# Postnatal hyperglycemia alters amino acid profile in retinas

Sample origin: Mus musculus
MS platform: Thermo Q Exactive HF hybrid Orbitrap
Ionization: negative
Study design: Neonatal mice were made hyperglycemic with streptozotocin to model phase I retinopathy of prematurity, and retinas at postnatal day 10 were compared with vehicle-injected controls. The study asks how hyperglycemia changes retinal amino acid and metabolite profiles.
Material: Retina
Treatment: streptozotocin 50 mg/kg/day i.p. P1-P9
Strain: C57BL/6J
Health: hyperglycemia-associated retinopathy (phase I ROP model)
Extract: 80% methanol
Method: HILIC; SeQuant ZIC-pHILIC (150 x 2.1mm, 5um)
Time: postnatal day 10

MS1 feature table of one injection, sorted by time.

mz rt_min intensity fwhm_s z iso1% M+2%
90.0086 0.10 8.8e4 11 - - -
124.0062 0.10 7.5e4 6 - - -
160.9482 0.10 6.4e4 7 - - -
297.2432 0.10 3.3e4 8 - - -
96.9686 0.13 1.6e5 11 - - -
161.0443 0.13 1.5e5 5 - - -
122.0843 0.13 1.5e5 5 - - -
161.0080 0.13 1.3e5 5 - - -
169.0972 0.13 1.2e5 135 - - -
281.2483 0.13 1.1e5 13 - - -
227.2010 0.13 1.0e5 9 - - -
174.0979 0.13 1.0e5 5 - - -
111.0076 0.13 9.6e4 9 - - -
92.0463 0.13 9.0e4 5 - - -
266.0891 0.13 8.7e4 5 - - -
193.0708 0.13 8.6e4 7 - - -
213.1852 0.13 7.8e4 12 - - -
118.0497 0.13 7.4e4 5 - - -
128.0705 0.13 6.8e4 9 - - -
141.0909 0.13 6.1e4 11 - - -
330.9995 0.13 6.0e4 8 - - -
117.0262 0.13 5.9e4 9 - - -
83.0127 0.13 5.6e4 9 - - -
124.0392 0.13 5.6e4 9 - - -
145.0970 0.13 5.6e4 5 - - -
113.0475 0.13 5.4e4 5 - - -
98.9657 0.13 5.2e4 7 - - -
154.0564 0.13 4.9e4 5 - - -
129.0181 0.13 4.7e4 8 - - -
211.1333 0.13 4.6e4 12 - - -
150.0549 0.13 4.2e4 8 - - -
144.0443 0.13 4.1e4 8 - - -
185.0807 0.13 4.0e4 7 - - -
142.0498 0.13 3.7e4 11 - - -
239.0591 0.13 3.7e4 11 - - -
124.0004 0.13 3.5e4 8 - - -
231.0055 0.13 3.5e4 9 - - -
150.0008 0.13 3.2e4 12 - - -
135.0287 0.13 3.1e4 7 - - -
143.0814 0.13 3.1e4 10 - - -
